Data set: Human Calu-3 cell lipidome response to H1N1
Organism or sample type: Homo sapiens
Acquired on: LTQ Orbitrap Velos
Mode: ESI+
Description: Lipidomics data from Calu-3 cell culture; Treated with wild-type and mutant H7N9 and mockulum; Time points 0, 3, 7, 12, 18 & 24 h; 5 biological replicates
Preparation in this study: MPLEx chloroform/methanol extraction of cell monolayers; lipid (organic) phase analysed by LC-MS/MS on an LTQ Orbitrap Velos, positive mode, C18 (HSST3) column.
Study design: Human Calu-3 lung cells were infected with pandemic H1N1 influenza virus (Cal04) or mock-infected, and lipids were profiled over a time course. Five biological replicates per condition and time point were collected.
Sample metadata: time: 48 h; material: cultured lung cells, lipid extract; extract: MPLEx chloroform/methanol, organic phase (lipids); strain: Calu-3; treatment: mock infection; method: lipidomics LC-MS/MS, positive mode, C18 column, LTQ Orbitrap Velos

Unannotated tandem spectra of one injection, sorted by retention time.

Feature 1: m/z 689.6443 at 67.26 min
377.4138=1.00
433.4810=0.48
349.3563=0.27
359.4167=0.21
405.4156=0.17
615.7234=0.16
671.8105=0.14
239.2225=0.13
265.2607=0.11
321.3129=0.05
267.2623=0.05
331.3788=0.05
597.7510=0.04
406.4921=0.03

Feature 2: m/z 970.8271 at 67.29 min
952.0123=1.00
953.0190=0.55
910.7052=0.32
605.6310=0.20
907.9620=0.19
933.9623=0.19
911.6708=0.18
926.6763=0.16
715.5398=0.15
939.3995=0.14
604.2723=0.14
688.6917=0.13
490.5872=0.13
687.5620=0.13

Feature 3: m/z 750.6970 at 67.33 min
184.0729=1.00
185.0765=0.27
186.0772=0.10
387.2879=0.05
361.2744=0.03
124.9995=0.03
338.3407=0.02
732.7228=0.02
356.3490=0.01
339.2927=0.01
95.0855=0.01
364.2580=0.01
390.2783=0.01
320.3297=0.01

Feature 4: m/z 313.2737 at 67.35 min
239.1981=1.00
257.2461=0.98
109.1502=0.24
123.1263=0.23
95.0573=0.22
81.0719=0.17
221.2117=0.13
137.0884=0.11
111.1292=0.10
125.1428=0.09
151.1304=0.07
165.1133=0.06
183.1072=0.05
267.2520=0.04

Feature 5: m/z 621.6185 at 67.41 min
365.3534=1.00
309.3202=0.69
239.2223=0.53
297.2683=0.50
225.2256=0.49
281.3197=0.41
155.1002=0.39
211.1909=0.39
603.6094=0.38
141.0689=0.38
183.1489=0.37
169.1897=0.35
197.1826=0.32
253.2746=0.31

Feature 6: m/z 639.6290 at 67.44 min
621.8692=1.00
583.3173=0.57
547.6171=0.56
401.3140=0.48
528.1627=0.46
579.4203=0.41
301.0954=0.35
328.2082=0.34
497.6978=0.22
134.0182=0.19
612.6849=0.18
598.9193=0.17
209.1630=0.16
620.2805=0.14

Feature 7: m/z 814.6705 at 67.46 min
184.0658=1.00
796.8965=0.85
785.4147=0.63
350.3417=0.37
395.4750=0.27
779.9506=0.24
702.0975=0.24
726.8712=0.22
476.4655=0.21
712.2668=0.20
559.5868=0.19
508.5096=0.18
502.5971=0.18
797.6278=0.16

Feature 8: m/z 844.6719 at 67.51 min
184.0328=1.00
462.1330=0.45
827.1589=0.41
785.7678=0.40
720.7347=0.36
587.6597=0.21
592.6854=0.19
463.1427=0.18
633.2961=0.18
593.4808=0.18
698.7306=0.16
564.7610=0.15
789.3438=0.14
461.1796=0.13

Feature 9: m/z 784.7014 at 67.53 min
725.6459=1.00
183.9987=0.48
766.6727=0.48
390.3643=0.19
592.7443=0.17
446.4449=0.16
487.6535=0.14
724.9817=0.12
501.7814=0.12
612.5748=0.12
660.7085=0.11
768.5278=0.11
626.7446=0.11
528.4683=0.10

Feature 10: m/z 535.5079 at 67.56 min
535.5091=1.00
501.2750=0.09
465.0302=0.07
135.0817=0.06
223.2486=0.05
441.3654=0.04
348.3889=0.03
271.2617=0.03
480.3810=0.03
137.1554=0.03
283.1481=0.02
162.9651=0.02
149.1122=0.02
490.7905=0.02

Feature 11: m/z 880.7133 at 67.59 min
184.0102=1.00
821.6873=0.42
837.7205=0.40
739.8003=0.22
592.5815=0.05
757.8479=0.04
862.9297=0.04
820.7355=0.04
697.5958=0.04
184.9138=0.03
819.9150=0.03
624.5480=0.03
675.8202=0.03
614.5151=0.03

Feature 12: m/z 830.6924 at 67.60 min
184.0024=1.00
185.0801=0.24
812.7690=0.15
689.8472=0.12
186.0411=0.11
813.7614=0.05
548.6093=0.04
559.6696=0.03
575.7249=0.03
564.7539=0.03
566.5322=0.03
578.5574=0.03
591.7102=0.03
592.6960=0.03

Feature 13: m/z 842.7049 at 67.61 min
184.1055=1.00
825.2465=0.35
559.2917=0.29
696.7355=0.27
812.5778=0.22
718.7704=0.22
783.8578=0.18
448.7807=0.16
710.6512=0.16
586.7205=0.15
578.5248=0.15
755.9498=0.15
824.0398=0.13
585.7123=0.13

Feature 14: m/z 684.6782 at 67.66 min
359.0279=1.00
355.0695=1.00
429.0874=0.78
341.0176=0.58
221.0838=0.48
225.0418=0.40
149.0447=0.29
684.6749=0.28
467.4065=0.27
356.0721=0.26
360.0273=0.25
430.0845=0.24
266.2840=0.22
281.0497=0.21

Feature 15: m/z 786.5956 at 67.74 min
184.0646=1.00
768.8689=0.76
504.5266=0.67
502.4451=0.25
522.4719=0.22
534.3079=0.19
503.4051=0.18
777.7933=0.16
364.1639=0.16
727.6915=0.13
667.6215=0.13
530.7556=0.12
757.1941=0.11
586.3781=0.10

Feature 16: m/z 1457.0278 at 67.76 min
1441.0295=1.00
1399.5028=0.75
1404.7598=0.70
881.9760=0.61
605.6031=0.45
1441.9840=0.40
894.4808=0.38
854.5898=0.35
802.9636=0.32
1400.4739=0.31
1261.9177=0.30
1410.8488=0.30
1158.9044=0.29
918.0640=0.26

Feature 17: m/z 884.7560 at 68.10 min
629.6363=1.00
631.7273=0.80
603.6830=0.60
866.7650=0.38
866.0001=0.30
605.6901=0.28
867.7395=0.22
184.0308=0.17
854.5570=0.14
825.7367=0.14
657.8074=0.13
827.3289=0.13
758.8055=0.13
824.6199=0.12

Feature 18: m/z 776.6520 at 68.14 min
758.8038=1.00
576.4493=0.86
548.6228=0.83
184.0014=0.69
652.7284=0.55
522.5952=0.51
754.5345=0.30
299.2637=0.29
604.6539=0.28
755.2471=0.28
759.7264=0.28
524.2861=0.27
594.0758=0.25
492.6693=0.21

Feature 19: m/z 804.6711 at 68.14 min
184.0211=1.00
185.0626=0.31
186.0525=0.23
786.7389=0.18
632.8167=0.06
787.6823=0.05
549.5892=0.05
547.4586=0.05
746.6178=0.04
745.6160=0.03
758.9521=0.03
507.5060=0.03
703.0923=0.02
522.7828=0.02

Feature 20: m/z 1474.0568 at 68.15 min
875.4960=1.00
876.6946=0.98
873.7100=0.84
899.8286=0.80
872.5242=0.73
874.5736=0.55
1456.4235=0.48
1416.5304=0.38
1432.4154=0.36
1445.3236=0.33
881.6957=0.28
871.8093=0.27
853.6583=0.25
509.6876=0.24

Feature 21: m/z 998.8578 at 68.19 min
537.5691=1.00
998.8726=0.60
555.5765=0.45
313.2600=0.25
427.2729=0.17
979.9994=0.16
981.0879=0.16
963.7417=0.14
563.6349=0.12
605.6730=0.08
739.6591=0.06
982.1698=0.05
581.7979=0.05
939.0000=0.04

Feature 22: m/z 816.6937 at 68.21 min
184.0025=1.00
798.7664=0.25
799.9722=0.11
675.7866=0.09
757.6295=0.07
773.0438=0.07
773.7561=0.06
633.7260=0.04
185.0410=0.04
407.1952=0.04
462.3455=0.03
632.1274=0.03
534.5326=0.03
758.4387=0.03

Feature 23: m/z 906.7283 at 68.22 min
847.7628=1.00
183.9953=0.45
888.3833=0.44
723.5049=0.38
848.6014=0.26
889.1409=0.21
846.5568=0.21
765.9590=0.19
900.9707=0.18
724.3871=0.17
868.8873=0.13
307.2552=0.12
624.1981=0.12
621.6329=0.09

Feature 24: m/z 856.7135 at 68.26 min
184.0246=1.00
184.9996=0.05
839.8290=0.05
592.6347=0.03
838.9917=0.03
575.6359=0.01
797.6848=0.01
715.7230=0.01
561.5823=0.01
535.6313=0.01

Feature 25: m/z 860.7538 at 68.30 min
719.7628=1.00
843.7816=0.84
184.0130=0.50
842.9879=0.41
675.8262=0.17
801.7911=0.14
718.7997=0.13
559.4664=0.10
186.0606=0.09
603.7493=0.09
607.6196=0.08
826.1318=0.07
185.0205=0.07
800.7947=0.07

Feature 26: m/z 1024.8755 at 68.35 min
563.5438=1.00
581.6375=0.45
1007.1201=0.28
1006.1036=0.22
577.7310=0.16
339.3036=0.12
965.2040=0.12
989.4153=0.11
388.0455=0.10
979.6715=0.10
427.4083=0.10
313.3901=0.10
965.8942=0.08
964.0817=0.06

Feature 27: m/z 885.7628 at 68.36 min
868.8058=1.00
603.4314=0.92
629.7543=0.50
630.4554=0.48
184.1048=0.43
826.7599=0.43
827.6116=0.42
631.6411=0.40
844.6704=0.39
604.7000=0.37
605.5606=0.30
601.6775=0.29
582.2704=0.29
606.6869=0.29

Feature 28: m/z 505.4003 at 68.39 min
487.5741=1.00
253.0474=0.75
446.4362=0.46
407.4537=0.41
338.1762=0.39
488.4240=0.30
478.6913=0.23
489.2641=0.20
213.1921=0.17
449.6762=0.16
269.1658=0.15
185.1661=0.14
175.1339=0.12
177.1175=0.12

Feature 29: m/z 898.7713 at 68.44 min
551.6127=1.00
467.4832=0.58
722.7275=0.42
465.3450=0.32
184.0403=0.30
711.6385=0.28
439.4691=0.23
880.6783=0.22
483.4569=0.22
839.6370=0.22
579.5924=0.19
721.7400=0.17
464.3817=0.16
520.4692=0.16

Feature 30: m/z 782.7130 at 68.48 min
723.6237=1.00
537.5458=0.27
536.4773=0.26
509.5879=0.21
496.5168=0.21
599.5471=0.21
508.5432=0.19
511.5364=0.16
525.6146=0.12
764.9253=0.12
523.5549=0.12
565.7250=0.11
765.8009=0.11
497.5994=0.11

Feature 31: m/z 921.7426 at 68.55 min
904.8635=1.00
576.5731=0.53
575.5916=0.37
602.5418=0.23
600.6779=0.19
622.5831=0.18
601.6312=0.13
574.7023=0.13
862.8060=0.11
650.6255=0.08
624.6667=0.08
621.6117=0.07
599.6219=0.06
573.5894=0.05

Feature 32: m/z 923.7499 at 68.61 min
577.5547=1.00
906.9586=0.95
576.4334=0.87
578.5903=0.50
906.0270=0.34
838.8116=0.23
624.6149=0.22
623.6193=0.20
863.7468=0.17
601.5408=0.17
305.0746=0.17
625.7094=0.16
652.6915=0.16
520.4314=0.15

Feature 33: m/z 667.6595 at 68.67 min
649.7771=1.00
311.2679=0.56
585.6230=0.48
283.2849=0.33
650.7184=0.32
489.4501=0.31
312.3499=0.31
543.5586=0.28
557.6630=0.23
313.3504=0.21
421.4896=0.17
201.1648=0.16
339.3167=0.16
435.5286=0.16

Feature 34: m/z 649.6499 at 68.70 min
393.4323=1.00
239.2717=0.69
197.2126=0.54
297.3659=0.48
211.1805=0.37
225.1859=0.37
281.3538=0.36
141.1502=0.31
267.1306=0.30
631.6281=0.27
607.5525=0.14
336.8189=0.10
309.3364=0.09
593.0931=0.09

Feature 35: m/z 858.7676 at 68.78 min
184.0438=1.00
841.8279=0.98
559.5354=0.89
561.5676=0.45
575.6065=0.38
573.4745=0.37
840.9634=0.27
587.6564=0.25
601.6022=0.23
185.0547=0.23
549.6647=0.22
717.9940=0.20
799.9567=0.19
823.8571=0.19

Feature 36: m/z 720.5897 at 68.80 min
183.9908=1.00
701.8458=0.21
702.7948=0.20
703.6914=0.05
185.0216=0.03
579.6070=0.03
594.4811=0.03
339.3922=0.03
367.3803=0.02
627.7220=0.02
580.4755=0.02
451.3984=0.02
659.7072=0.01
482.5021=0.01

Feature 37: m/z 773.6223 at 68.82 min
545.4820=1.00
517.4717=0.52
183.9903=0.13
523.4631=0.11
573.5041=0.10
495.4792=0.06
185.0048=0.02
755.7456=0.02
531.5031=0.01
551.5552=0.01
489.5297=0.01

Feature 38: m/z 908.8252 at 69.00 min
184.0728=1.00
283.2625=0.19
185.0765=0.18
311.2938=0.15
563.5010=0.07
186.0777=0.04
95.0855=0.03
109.1012=0.03
124.9988=0.03
135.1167=0.02
284.2676=0.02
121.1012=0.02
97.1012=0.02
908.8328=0.02

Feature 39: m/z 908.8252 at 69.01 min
563.5465=1.00
891.8860=0.50
873.8478=0.34
283.3045=0.34
311.2878=0.33
575.5131=0.24
890.6475=0.18
849.9443=0.17
561.6788=0.16
637.7206=0.13
609.7372=0.13
649.7261=0.10
848.6318=0.10
623.7303=0.10

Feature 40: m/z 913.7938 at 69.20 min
184.0730=1.00
913.7858=0.98
185.0764=0.11
95.0856=0.07
633.5473=0.06
125.0000=0.05
600.7607=0.04
109.1007=0.03
644.6464=0.03
137.8864=0.03
109.0915=0.03
213.9691=0.03
337.3134=0.03
631.5134=0.03

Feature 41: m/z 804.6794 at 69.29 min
184.0995=1.00
548.5687=0.26
786.8577=0.21
576.6488=0.19
547.6647=0.19
550.6989=0.17
185.1695=0.16
549.8754=0.09
522.6355=0.09
575.8400=0.08
474.5621=0.06
787.9114=0.06
524.5663=0.06
578.7336=0.05

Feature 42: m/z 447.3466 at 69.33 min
289.2223=1.00
141.1124=0.83
307.2245=0.43
429.4801=0.26
439.3297=0.11
288.1190=0.10
149.1126=0.07
412.6802=0.06
389.2579=0.05
418.9156=0.05
289.9468=0.04
386.2884=0.04
387.3955=0.04
278.1588=0.04

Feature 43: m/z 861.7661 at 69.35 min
523.5563=1.00
537.6190=0.74
549.5728=0.74
563.5461=0.26
551.5908=0.16
577.5955=0.14
587.6501=0.11
637.6473=0.10
579.6282=0.07
843.7662=0.07
509.6830=0.06
524.5372=0.06
562.6475=0.06
561.4916=0.06

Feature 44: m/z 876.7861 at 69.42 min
595.5568=1.00
859.8776=0.99
817.6917=0.93
597.5470=0.75
623.5894=0.53
621.5687=0.44
577.5829=0.36
599.6580=0.33
576.5842=0.28
575.6802=0.22
603.6780=0.21
571.5502=0.18
578.6815=0.17
579.5984=0.15

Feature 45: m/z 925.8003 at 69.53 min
908.8940=1.00
579.5987=0.26
578.6036=0.24
626.6372=0.22
580.5754=0.19
625.6211=0.13
628.6382=0.11
908.0652=0.11
602.6061=0.11
576.6064=0.08
890.8195=0.08
577.5822=0.06
601.6456=0.06
654.6924=0.05

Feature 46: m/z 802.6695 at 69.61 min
184.0404=1.00
783.9874=0.12
574.5792=0.09
740.5667=0.08
784.6656=0.07
661.6493=0.06
545.4417=0.05
564.8369=0.04
560.6152=0.04
758.6013=0.04
325.3696=0.03
541.4615=0.03
532.6085=0.02
733.5881=0.02

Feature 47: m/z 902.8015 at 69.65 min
885.9858=1.00
621.5942=0.93
843.7688=0.51
647.4879=0.35
885.0027=0.34
602.6023=0.32
599.6037=0.29
603.5597=0.29
625.5453=0.29
623.6149=0.27
604.6876=0.27
564.5754=0.25
649.6320=0.24
675.5106=0.18

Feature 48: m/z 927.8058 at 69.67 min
910.9576=1.00
599.5409=0.40
645.5163=0.30
671.5446=0.29
909.7778=0.17
627.5417=0.14
628.7084=0.14
577.5792=0.11
672.5668=0.10
600.6233=0.10
646.6052=0.10
605.5934=0.08
351.2698=0.07
604.5863=0.07

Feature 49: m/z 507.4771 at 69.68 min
289.2796=1.00
489.3890=0.97
267.2209=0.88
281.3233=0.70
285.2459=0.70
363.4223=0.59
299.2075=0.57
255.2220=0.49
253.0802=0.43
135.0461=0.40
335.4154=0.37
149.1816=0.34
271.0969=0.32
225.1836=0.30

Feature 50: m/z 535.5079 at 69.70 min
313.3142=1.00
299.3304=0.39
251.2316=0.32
135.0874=0.28
279.2949=0.27
137.0304=0.25
205.2034=0.23
211.2272=0.20
237.1292=0.17
219.2629=0.15
224.2174=0.14
461.7590=0.13
285.2012=0.13
312.3857=0.13

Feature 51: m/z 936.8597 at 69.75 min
919.9872=1.00
865.7950=0.67
637.6683=0.65
778.6603=0.42
589.4927=0.36
610.6348=0.34
654.6420=0.32
893.4824=0.29
412.4473=0.28
918.6703=0.27
710.4747=0.25
753.5703=0.25
655.3981=0.24
433.1968=0.23

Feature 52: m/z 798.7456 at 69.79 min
184.0729=1.00
525.4783=0.30
524.4748=0.24
553.5105=0.19
552.5054=0.13
523.4749=0.10
95.0856=0.08
109.1006=0.04
551.5065=0.04
239.2355=0.04
211.2033=0.04
240.2409=0.04
97.1012=0.03
571.7385=0.03

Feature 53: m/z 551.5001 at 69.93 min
239.1797=1.00
266.2251=0.24
265.2668=0.21
211.1927=0.19
123.0419=0.18
237.2562=0.16
238.2016=0.15
137.0296=0.14
240.2214=0.12
267.2992=0.11
221.2480=0.11
212.2704=0.09
495.3153=0.08
248.2728=0.08

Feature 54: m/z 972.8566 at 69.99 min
972.8693=1.00
954.9916=0.27
936.9832=0.15
956.8552=0.14
693.6863=0.13
963.3673=0.12
948.9952=0.11
674.7854=0.11
937.9662=0.10
737.7554=0.10
717.7710=0.10
914.8611=0.10
926.9941=0.09
393.1887=0.09

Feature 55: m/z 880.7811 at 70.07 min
598.5900=1.00
599.5828=0.50
624.6406=0.37
597.6214=0.34
625.6016=0.30
626.7189=0.28
864.8585=0.27
600.6484=0.26
536.6867=0.24
627.6515=0.21
535.6472=0.20
184.0321=0.19
601.6802=0.13
623.6584=0.07

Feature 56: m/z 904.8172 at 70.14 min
623.5636=1.00
625.5476=0.43
887.8682=0.10
601.5858=0.09
603.5995=0.09
604.5550=0.07
605.5738=0.07
651.6215=0.04
597.6104=0.04
599.5793=0.04
649.6199=0.03
606.5921=0.03
607.6896=0.02
602.6433=0.02

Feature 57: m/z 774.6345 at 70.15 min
184.0389=1.00
756.8663=0.12
716.8831=0.07
757.7137=0.05
711.1254=0.04
509.7524=0.04
500.5776=0.04
510.3794=0.03
727.0765=0.03
604.6227=0.03
504.5155=0.03
390.3478=0.02
463.3692=0.02
492.4464=0.02

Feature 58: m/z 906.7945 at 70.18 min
184.0729=1.00
625.5079=0.14
624.5023=0.13
185.0766=0.11
603.5265=0.10
602.5223=0.09
627.5223=0.05
604.5367=0.04
626.5182=0.04
605.5395=0.04
601.5150=0.04
623.4994=0.03
313.2510=0.03
95.0857=0.03

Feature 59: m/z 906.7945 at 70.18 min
624.6057=1.00
625.6130=0.56
623.5901=0.43
626.6156=0.41
627.5972=0.17
602.6143=0.08
651.6361=0.07
600.6479=0.06
650.6344=0.06
603.5970=0.05
601.6013=0.04
598.6273=0.04
599.5710=0.04
652.6803=0.04

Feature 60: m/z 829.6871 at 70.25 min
184.0611=1.00
811.7764=0.34
573.5155=0.34
575.8211=0.28
530.6879=0.23
810.8931=0.22
577.2358=0.21
589.6068=0.18
600.6541=0.16
770.8778=0.16
425.4683=0.15
549.3457=0.15
499.6822=0.14
459.7743=0.14

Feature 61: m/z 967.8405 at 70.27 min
949.9005=1.00
949.1278=0.63
563.6064=0.25
950.9082=0.25
686.7339=0.24
907.9318=0.17
687.7317=0.17
911.1736=0.17
905.2439=0.16
886.2233=0.14
720.0435=0.14
577.6106=0.13
909.1422=0.12
907.1200=0.12

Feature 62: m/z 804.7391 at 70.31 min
184.0504=1.00
804.7411=0.30
547.5480=0.19
787.0203=0.12
619.7700=0.12
604.5800=0.07
535.5845=0.07
264.2590=0.07
565.5948=0.06
662.4341=0.06
782.8010=0.06
681.1509=0.06
787.7637=0.06
545.5206=0.05

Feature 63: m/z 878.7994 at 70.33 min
819.6880=1.00
597.5721=0.29
623.5743=0.22
599.6381=0.17
579.6187=0.13
625.6189=0.10
566.7104=0.09
577.6071=0.09
565.7008=0.08
861.9701=0.07
578.7487=0.07
573.5948=0.05
580.5269=0.04
538.8866=0.04

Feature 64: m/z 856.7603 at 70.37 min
184.1101=1.00
600.5976=0.05
574.5467=0.04
573.7355=0.03
838.2046=0.03
620.4373=0.02
547.2030=0.02
674.0109=0.02
592.9211=0.02
813.6617=0.02
575.7596=0.02
532.6169=0.02
769.1086=0.01
304.8907=0.01

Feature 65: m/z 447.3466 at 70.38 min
289.1731=1.00
141.1557=0.83
429.2013=0.40
307.3154=0.32
286.8973=0.17
343.2661=0.14
388.6841=0.14
99.1254=0.13
431.0077=0.10
401.3783=0.10
336.1197=0.10
325.9584=0.09
306.1358=0.08
154.0720=0.07

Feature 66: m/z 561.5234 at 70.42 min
307.2484=1.00
289.2428=0.45
123.0037=0.17
543.5865=0.12
135.1579=0.12
149.1335=0.11
191.1349=0.11
137.1604=0.10
237.1780=0.10
219.2155=0.10
223.2385=0.09
205.1868=0.09
177.1785=0.08
293.3299=0.07

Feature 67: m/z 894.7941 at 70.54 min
877.9185=1.00
549.7048=0.90
612.5578=0.76
877.0854=0.41
611.6942=0.39
638.5807=0.36
637.6566=0.28
614.7056=0.28
835.8867=0.28
563.6853=0.24
625.8217=0.22
640.6469=0.21
623.7631=0.20
610.9795=0.20

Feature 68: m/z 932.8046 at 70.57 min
184.0730=1.00
100.1121=0.51
649.5163=0.11
650.5231=0.09
628.5360=0.05
109.1009=0.04
654.5315=0.04
650.6271=0.04
600.4922=0.04
452.0584=0.04
247.0851=0.03
119.0844=0.03
578.5084=0.03
667.3383=0.03

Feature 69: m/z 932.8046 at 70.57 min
649.6727=1.00
650.6872=0.83
648.4891=0.62
625.6359=0.58
628.6373=0.58
676.5928=0.57
647.6343=0.53
599.5348=0.52
600.6325=0.32
627.5846=0.30
651.7562=0.28
675.4760=0.27
619.7043=0.23
653.5779=0.21

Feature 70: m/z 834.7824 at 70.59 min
578.7247=1.00
552.6782=0.90
551.6841=0.42
577.6189=0.32
522.7928=0.14
550.6288=0.11
799.7107=0.04

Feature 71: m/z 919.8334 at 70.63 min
577.6040=1.00
637.6096=0.56
859.9016=0.56
609.9627=0.44
603.7053=0.38
901.8129=0.25
638.6169=0.25
551.5776=0.22
678.9004=0.21
789.9399=0.19
639.7208=0.18
665.4871=0.17
862.0258=0.17
615.6434=0.16

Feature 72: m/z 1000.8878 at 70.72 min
983.6615=1.00
982.3535=0.68
772.9415=0.58
940.5371=0.54
937.8718=0.53
549.7347=0.46
285.2255=0.46
916.4222=0.43
942.9530=0.35
278.3174=0.31
912.7430=0.30
983.0474=0.30
662.0372=0.28
970.7172=0.26

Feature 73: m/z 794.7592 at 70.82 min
794.7686=1.00
735.5851=0.19
776.9246=0.13
611.7249=0.09
759.6185=0.08
184.1287=0.06
415.2059=0.06
630.5850=0.05
495.4058=0.04
724.7455=0.04
696.6848=0.04
709.4911=0.03
778.1653=0.03
300.1656=0.03

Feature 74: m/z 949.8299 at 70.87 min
932.1011=1.00
667.6102=0.95
821.8240=0.37
578.6385=0.26
622.8787=0.26
640.6489=0.25
838.6385=0.23
669.6951=0.20
894.4342=0.18
609.9271=0.17
850.7389=0.17
796.7273=0.16
683.4746=0.16
584.7235=0.14

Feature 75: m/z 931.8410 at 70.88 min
914.8944=1.00
631.6399=0.54
632.6443=0.46
630.6674=0.26
604.6703=0.24
603.6302=0.23
605.6039=0.18
606.5965=0.14
633.7278=0.12
602.7121=0.11
897.0137=0.09
634.6506=0.09
629.6749=0.07
913.8683=0.05

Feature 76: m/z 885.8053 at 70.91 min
603.5724=1.00
629.6791=0.57
601.5476=0.47
867.9532=0.41
529.5511=0.08
555.4875=0.07
527.5811=0.07
631.6785=0.06
645.7396=0.04
605.6907=0.04
630.6616=0.04
545.6678=0.04
589.6313=0.03
617.6012=0.03

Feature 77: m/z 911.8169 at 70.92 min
629.5704=1.00
893.8337=0.54
894.8452=0.49
627.6134=0.35
601.5623=0.28
565.6929=0.20
573.6047=0.17
555.5097=0.14
564.6830=0.12
655.6024=0.10
566.4982=0.10
628.7482=0.10
611.7224=0.09
657.5215=0.08

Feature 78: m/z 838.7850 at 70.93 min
838.7795=1.00
565.5823=0.47
551.4897=0.28
537.5371=0.06
579.6042=0.05
566.5837=0.04
586.7897=0.03
779.6201=0.02
820.8698=0.02
780.7389=0.02
610.5199=0.02
555.6620=0.02
556.6044=0.01
593.6905=0.01

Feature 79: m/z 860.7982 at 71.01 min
184.0731=1.00
185.0768=0.17
186.0777=0.09
555.2604=0.03
109.1022=0.03
793.1683=0.02
473.5345=0.02
711.4734=0.02
345.6569=0.02
105.9781=0.02
344.7404=0.02
469.8766=0.02
687.3541=0.02
120.1199=0.02

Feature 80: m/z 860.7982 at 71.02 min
604.6399=1.00
578.6725=0.50
603.5826=0.44
842.9242=0.30
577.5931=0.19
576.5740=0.13
605.7057=0.12
606.6813=0.12
529.6090=0.11
530.6278=0.11
575.6675=0.10
632.7690=0.07
843.9703=0.07
607.5756=0.04

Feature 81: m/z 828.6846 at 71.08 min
810.0822=1.00
576.5645=0.70
773.8129=0.38
808.7316=0.38
184.1174=0.31
472.6740=0.28
545.1498=0.25
322.9291=0.18
676.3171=0.13
660.0010=0.13
589.6961=0.09

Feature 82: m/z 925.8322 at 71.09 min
907.9166=1.00
615.5317=0.81
908.7606=0.80
643.5815=0.53
919.1650=0.43
603.6694=0.42
545.4598=0.40
883.9449=0.39
626.7455=0.33
591.6075=0.33
601.8420=0.31
855.7742=0.30
537.5087=0.26
367.3475=0.23

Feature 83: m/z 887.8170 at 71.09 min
184.0728=1.00
185.0766=0.13
109.1013=0.06
95.0856=0.04
558.7300=0.03
756.3539=0.03
345.9769=0.03
561.0308=0.03
576.4728=0.03
428.0152=0.02
285.2492=0.02
368.0435=0.02
247.7709=0.02
289.2659=0.02

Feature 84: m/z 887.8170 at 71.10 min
631.6746=1.00
869.9591=0.94
603.6943=0.86
605.6122=0.73
630.4467=0.70
827.4432=0.69
579.6854=0.59
645.6037=0.59
604.6954=0.55
345.3480=0.51
285.2177=0.48
632.6953=0.36
553.5040=0.34
561.4325=0.30

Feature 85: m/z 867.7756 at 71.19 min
537.6310=1.00
611.6210=0.58
625.6481=0.26
313.3001=0.25
627.7279=0.19
849.9026=0.18
563.6130=0.12
585.6353=0.07
369.3559=0.04
535.4650=0.04
555.0835=0.04
551.6118=0.04
287.2448=0.03
555.8016=0.03

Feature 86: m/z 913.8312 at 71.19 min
896.8719=1.00
853.6663=0.45
564.6825=0.22
563.5641=0.20
615.4233=0.14
895.5039=0.14
509.6216=0.13
643.6508=0.11
535.6250=0.09
631.7879=0.08
566.6803=0.07
537.6901=0.07
613.6796=0.05
590.5396=0.05

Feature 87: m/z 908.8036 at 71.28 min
627.7083=1.00
625.5868=0.50
651.6798=0.49
653.6927=0.29
851.8658=0.24
579.5247=0.22
890.8702=0.16
373.2870=0.14
623.5969=0.13
599.5927=0.13
837.9554=0.12
553.4167=0.12
771.8618=0.11
626.7705=0.10

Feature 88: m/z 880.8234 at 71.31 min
184.0728=1.00
607.5551=0.18
606.5523=0.14
579.5248=0.10
578.5213=0.09
581.5398=0.08
580.5363=0.07
95.0856=0.07
552.5039=0.05
553.5082=0.05
109.1013=0.03
577.5185=0.03
605.5483=0.03
123.1174=0.03

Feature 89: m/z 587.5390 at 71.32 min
289.3611=1.00
569.7315=0.79
529.6517=0.79
305.3457=0.52
319.3584=0.31
163.1597=0.30
531.6959=0.25
431.4431=0.23
527.6716=0.23
177.1412=0.22
321.3165=0.22
123.1431=0.21
333.3709=0.20
389.4473=0.20

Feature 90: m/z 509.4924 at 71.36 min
281.3328=1.00
141.1666=0.57
225.2872=0.40
211.1534=0.38
491.5515=0.36
123.1327=0.33
263.2414=0.33
127.1004=0.23
112.8816=0.22
473.5275=0.17
155.1517=0.15
109.1065=0.13
409.4375=0.13
451.0023=0.13

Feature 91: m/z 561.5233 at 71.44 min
281.3240=1.00
307.3133=0.94
319.3442=0.82
263.2703=0.67
245.3070=0.48
321.3625=0.37
305.3178=0.33
177.1660=0.27
149.1323=0.23
169.1926=0.21
279.2470=0.20
155.1879=0.18
409.3267=0.18
175.1440=0.18
